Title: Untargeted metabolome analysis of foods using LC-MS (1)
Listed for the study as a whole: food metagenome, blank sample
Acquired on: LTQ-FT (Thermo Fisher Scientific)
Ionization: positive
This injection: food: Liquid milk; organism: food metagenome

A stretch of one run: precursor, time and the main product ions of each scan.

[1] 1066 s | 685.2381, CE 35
- abundant [40-100%]: 342.768,667.165
- less abundant [10-40%]: 271.116,324.996,486.223,504.956,648.714
- low abundance [0-10%]: 429.294,487.106,651.478

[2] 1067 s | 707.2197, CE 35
- abundant [40-100%]: 365.253

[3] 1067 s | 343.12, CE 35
- abundant [40-100%]: 324.966
- less abundant [10-40%]: 324.208
- low abundance [0-10%]: 162.886,306.944

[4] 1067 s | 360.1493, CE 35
- abundant [40-100%]: 342.970
- less abundant [10-40%]: 324.872

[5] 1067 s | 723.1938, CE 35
- abundant [40-100%]: 381.273

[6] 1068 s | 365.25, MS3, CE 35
- abundant [40-100%]: 305.127,347.246
- less abundant [10-40%]: 203.074
- low abundance [0-10%]: 244.914,275.357,317.306,335.529

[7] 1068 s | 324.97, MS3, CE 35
- abundant [40-100%]: 144.800,162.854
- less abundant [10-40%]: 281.386,306.978

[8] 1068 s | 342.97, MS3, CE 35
- abundant [40-100%]: 324.906
- less abundant [10-40%]: 337.240

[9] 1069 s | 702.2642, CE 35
- abundant [40-100%]: 499.204,659.427

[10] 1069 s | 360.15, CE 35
- abundant [40-100%]: 342.937
- less abundant [10-40%]: 324.998

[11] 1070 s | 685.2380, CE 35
- abundant [40-100%]: 221.818,667.812
- less abundant [10-40%]: 325.039,343.857

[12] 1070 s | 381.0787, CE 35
- abundant [40-100%]: 246.177,307.341

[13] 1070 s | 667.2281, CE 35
- abundant [40-100%]: 486.904,648.952
- low abundance [0-10%]: 342.715,657.388

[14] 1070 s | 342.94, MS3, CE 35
- abundant [40-100%]: 307.016,324.697
- less abundant [10-40%]: 162.480,310.422,325.297

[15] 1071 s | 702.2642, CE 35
- abundant [40-100%]: 582.299

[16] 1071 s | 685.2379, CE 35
- abundant [40-100%]: 667.526
- less abundant [10-40%]: 342.183,343.024,344.099,522.522

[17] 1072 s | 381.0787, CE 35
- abundant [40-100%]: 345.333,372.417
- less abundant [10-40%]: 278.191,291.273,363.103

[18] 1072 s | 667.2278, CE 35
- abundant [40-100%]: 325.154,486.645,597.125

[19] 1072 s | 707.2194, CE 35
- abundant [40-100%]: 365.254,366.256
- low abundance [0-10%]: 347.333,348.222

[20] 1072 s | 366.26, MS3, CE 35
- abundant [40-100%]: 305.360,306.197,348.340
- less abundant [10-40%]: 204.087
- low abundance [0-10%]: 246.142

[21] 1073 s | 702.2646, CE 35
- abundant [40-100%]: 376.778

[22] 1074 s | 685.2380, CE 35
- abundant [40-100%]: 668.019
- less abundant [10-40%]: 343.240,344.120,487.990,505.252
- low abundance [0-10%]: 469.768,505.906

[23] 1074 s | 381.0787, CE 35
- abundant [40-100%]: 260.987,292.756,296.908,348.054,363.116

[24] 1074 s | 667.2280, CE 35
- abundant [40-100%]: 324.711,366.178,648.925

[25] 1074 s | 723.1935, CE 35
- abundant [40-100%]: 342.249,382.226,523.213
- less abundant [10-40%]: 325.537

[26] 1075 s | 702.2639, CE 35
- abundant [40-100%]: 385.795,685.204

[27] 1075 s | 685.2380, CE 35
- abundant [40-100%]: 326.871,344.037,345.071,507.222,668.844

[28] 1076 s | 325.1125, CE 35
- abundant [40-100%]: 268.147,269.242
- low abundance [0-10%]: 162.898,212.091,213.141,288.845

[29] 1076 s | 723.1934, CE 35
- abundant [40-100%]: 381.080,562.495

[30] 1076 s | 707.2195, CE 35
- abundant [40-100%]: 510.930,529.056,673.130,691.155
- less abundant [10-40%]: 349.281,365.212,367.064,487.185,493.097,649.202

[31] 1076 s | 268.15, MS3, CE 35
- abundant [40-100%]: 212.137
- low abundance [0-10%]: 252.346

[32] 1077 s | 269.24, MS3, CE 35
- abundant [40-100%]: 213.056
- less abundant [10-40%]: 212.105

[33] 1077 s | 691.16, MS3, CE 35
- abundant [40-100%]: 348.904,367.087,511.073,673.150
- less abundant [10-40%]: 247.290,469.050,492.494,529.055,546.964,655.008

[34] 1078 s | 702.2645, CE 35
- abundant [40-100%]: 583.059

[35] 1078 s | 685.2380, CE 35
- abundant [40-100%]: 324.884,430.207,651.352
- less abundant [10-40%]: 342.977,495.122,518.975,668.955

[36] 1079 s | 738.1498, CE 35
- abundant [40-100%]: 456.242
- less abundant [10-40%]: 350.316,659.714,678.986
- low abundance [0-10%]: 396.075,618.882

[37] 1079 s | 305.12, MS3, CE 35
- abundant [40-100%]: 245.069
- low abundance [0-10%]: 143.169,185.115,275.374

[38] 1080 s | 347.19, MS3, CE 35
- abundant [40-100%]: 185.006,203.114,317.291
- less abundant [10-40%]: 329.043

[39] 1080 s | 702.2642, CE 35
- abundant [40-100%]: 552.304,636.731

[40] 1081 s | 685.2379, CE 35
- abundant [40-100%]: 627.816,651.088,669.169
- less abundant [10-40%]: 589.272

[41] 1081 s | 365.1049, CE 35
- abundant [40-100%]: 305.208,347.255
- less abundant [10-40%]: 203.097
- low abundance [0-10%]: 185.003,245.106,246.154,306.244,317.252,335.286,348.367

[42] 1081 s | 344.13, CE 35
- abundant [40-100%]: 325.767
- less abundant [10-40%]: 324.975
- low abundance [0-10%]: 127.969,164.030,180.967,290.052,307.320,327.963

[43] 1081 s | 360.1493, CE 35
- abundant [40-100%]: 343.868
- less abundant [10-40%]: 352.117
- low abundance [0-10%]: 145.139,190.988,285.187,298.811,315.183,316.913,342.283,353.340

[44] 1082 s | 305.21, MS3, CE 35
- abundant [40-100%]: 245.094
- low abundance [0-10%]: 172.773,184.894,203.217,287.171

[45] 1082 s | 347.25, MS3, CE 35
- abundant [40-100%]: 317.218

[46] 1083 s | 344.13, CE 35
- abundant [40-100%]: 325.954
- less abundant [10-40%]: 240.292
- low abundance [0-10%]: 163.025,262.295,284.056,285.246,289.831

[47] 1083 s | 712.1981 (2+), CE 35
- abundant [40-100%]: 541.235,739.198
- less abundant [10-40%]: 342.855,370.194,540.565,652.257,684.951
- low abundance [0-10%]: 368.478,693.194,694.438

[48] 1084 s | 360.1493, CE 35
- abundant [40-100%]: 343.949,353.300
- less abundant [10-40%]: 270.916,281.151

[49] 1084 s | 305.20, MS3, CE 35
- abundant [40-100%]: 245.125
- low abundance [0-10%]: 287.198

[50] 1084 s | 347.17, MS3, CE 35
- abundant [40-100%]: 185.056,203.089,317.497,329.292

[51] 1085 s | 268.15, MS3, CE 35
- abundant [40-100%]: 212.065
- low abundance [0-10%]: 252.169

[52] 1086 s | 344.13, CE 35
- abundant [40-100%]: 325.946
- low abundance [0-10%]: 164.076,168.958,289.809,307.730

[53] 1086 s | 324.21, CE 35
- abundant [40-100%]: 268.155

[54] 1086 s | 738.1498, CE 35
- abundant [40-100%]: 457.305,619.117
- less abundant [10-40%]: 350.175,396.978,456.556,529.266,558.640,679.109
- low abundance [0-10%]: 469.045,538.318

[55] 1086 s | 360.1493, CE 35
- abundant [40-100%]: 344.209
- less abundant [10-40%]: 272.096,326.015,332.290
- low abundance [0-10%]: 114.104,144.914,200.124,242.161,263.305,324.929

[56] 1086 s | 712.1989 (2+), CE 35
- abundant [40-100%]: 540.919,739.171
- less abundant [10-40%]: 479.495,700.598,737.255
- low abundance [0-10%]: 324.954,369.142,552.525,619.325,678.957

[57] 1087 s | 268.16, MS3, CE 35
- abundant [40-100%]: 212.055
- low abundance [0-10%]: 252.189

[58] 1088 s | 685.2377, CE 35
- abundant [40-100%]: 343.060,666.826
- less abundant [10-40%]: 649.089,664.183,669.146
- low abundance [0-10%]: 306.820,325.073

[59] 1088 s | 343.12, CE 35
- abundant [40-100%]: 325.028
- less abundant [10-40%]: 162.806,324.369

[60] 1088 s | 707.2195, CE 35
- abundant [40-100%]: 365.169

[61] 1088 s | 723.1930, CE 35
- abundant [40-100%]: 381.001
- less abundant [10-40%]: 552.134

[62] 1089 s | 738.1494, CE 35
- abundant [40-100%]: 619.127,709.664
- less abundant [10-40%]: 397.039,576.945,601.222,679.412,680.066,721.262
- low abundance [0-10%]: 456.676,558.999

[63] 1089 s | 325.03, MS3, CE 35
- abundant [40-100%]: 162.478,163.234,306.849

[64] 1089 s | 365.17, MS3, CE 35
- abundant [40-100%]: 305.279,347.285
- less abundant [10-40%]: 203.095

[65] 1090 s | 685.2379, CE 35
- abundant [40-100%]: 666.984
- less abundant [10-40%]: 325.160,342.861,486.568,487.229,648.819
- low abundance [0-10%]: 303.782

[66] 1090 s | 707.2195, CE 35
- abundant [40-100%]: 365.140

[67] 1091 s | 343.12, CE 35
- abundant [40-100%]: 324.997
- less abundant [10-40%]: 162.922
- low abundance [0-10%]: 324.353

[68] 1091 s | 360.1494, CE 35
- abundant [40-100%]: 342.996
- low abundance [0-10%]: 323.869,325.068

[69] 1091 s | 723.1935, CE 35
- abundant [40-100%]: 381.175
- less abundant [10-40%]: 492.020

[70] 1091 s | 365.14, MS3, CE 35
- abundant [40-100%]: 305.110,347.226
- less abundant [10-40%]: 270.590
- low abundance [0-10%]: 202.843

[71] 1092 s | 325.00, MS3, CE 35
- abundant [40-100%]: 126.803,144.916,162.716
- less abundant [10-40%]: 296.426,301.492,306.360,307.148

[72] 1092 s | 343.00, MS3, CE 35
- abundant [40-100%]: 325.175
- less abundant [10-40%]: 271.056,290.579

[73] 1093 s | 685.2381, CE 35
- abundant [40-100%]: 342.058,342.886,505.138,606.282,649.098,667.070

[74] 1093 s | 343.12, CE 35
- abundant [40-100%]: 325.024
- less abundant [10-40%]: 162.930
- low abundance [0-10%]: 180.944,288.904,306.674

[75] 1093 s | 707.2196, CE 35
- abundant [40-100%]: 365.193

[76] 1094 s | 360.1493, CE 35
- abundant [40-100%]: 342.869
- low abundance [0-10%]: 324.717

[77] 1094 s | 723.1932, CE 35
- abundant [40-100%]: 381.194
- less abundant [10-40%]: 552.454

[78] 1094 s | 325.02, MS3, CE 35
- abundant [40-100%]: 162.878

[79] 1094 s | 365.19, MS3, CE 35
- abundant [40-100%]: 305.098,347.249
- less abundant [10-40%]: 203.017
- low abundance [0-10%]: 124.974,185.134,305.980,317.254,335.312

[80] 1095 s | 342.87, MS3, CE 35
- abundant [40-100%]: 324.437
- less abundant [10-40%]: 127.039,244.032,289.031,325.393

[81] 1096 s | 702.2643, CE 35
- abundant [40-100%]: 660.676

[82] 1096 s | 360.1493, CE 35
- abundant [40-100%]: 343.009
- low abundance [0-10%]: 324.348,325.052

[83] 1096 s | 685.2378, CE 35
- abundant [40-100%]: 487.837,649.593
- less abundant [10-40%]: 325.035,664.351

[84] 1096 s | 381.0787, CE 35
- abundant [40-100%]: 291.143,293.011,321.230,362.976
- less abundant [10-40%]: 336.350,371.848

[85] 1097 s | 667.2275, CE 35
- abundant [40-100%]: 325.405,486.986,643.881,648.840
- less abundant [10-40%]: 343.115,505.175

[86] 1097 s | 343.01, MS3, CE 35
- abundant [40-100%]: 306.764,324.644
- less abundant [10-40%]: 288.923,325.267

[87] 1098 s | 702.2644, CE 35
- abundant [40-100%]: 684.560

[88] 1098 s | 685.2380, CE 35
- abundant [40-100%]: 344.209,505.212

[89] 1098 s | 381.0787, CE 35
- abundant [40-100%]: 334.393,335.313
- less abundant [10-40%]: 349.435,363.298

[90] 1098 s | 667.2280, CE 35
- abundant [40-100%]: 324.883,342.397,649.039
- less abundant [10-40%]: 339.985,366.284,469.104,487.008,504.864

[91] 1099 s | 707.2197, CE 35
- abundant [40-100%]: 365.242,366.231
- low abundance [0-10%]: 510.139

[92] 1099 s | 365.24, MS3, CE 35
- abundant [40-100%]: 347.301
- less abundant [10-40%]: 305.223

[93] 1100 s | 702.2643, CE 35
- abundant [40-100%]: 641.935
- less abundant [10-40%]: 359.981

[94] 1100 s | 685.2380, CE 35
- abundant [40-100%]: 325.147,341.336,343.279,649.904,668.121
- less abundant [10-40%]: 325.872,450.177,494.184,505.822,587.753

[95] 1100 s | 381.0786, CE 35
- abundant [40-100%]: 300.242,362.975

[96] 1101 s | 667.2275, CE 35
- abundant [40-100%]: 324.870,486.717,648.906
- less abundant [10-40%]: 342.974,451.444,504.965,641.500

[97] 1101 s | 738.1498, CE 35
- abundant [40-100%]: 456.136,679.091,720.064
- less abundant [10-40%]: 438.394,618.959,690.246
- low abundance [0-10%]: 276.178,395.923,397.005,618.171

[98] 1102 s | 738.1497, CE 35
- abundant [40-100%]: 456.180
- less abundant [10-40%]: 679.094
- low abundance [0-10%]: 395.962,437.999,474.037,540.064,619.198,678.243,702.233,720.272

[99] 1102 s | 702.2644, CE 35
- abundant [40-100%]: 684.749
- less abundant [10-40%]: 342.891

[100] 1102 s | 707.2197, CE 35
- abundant [40-100%]: 365.180,366.291
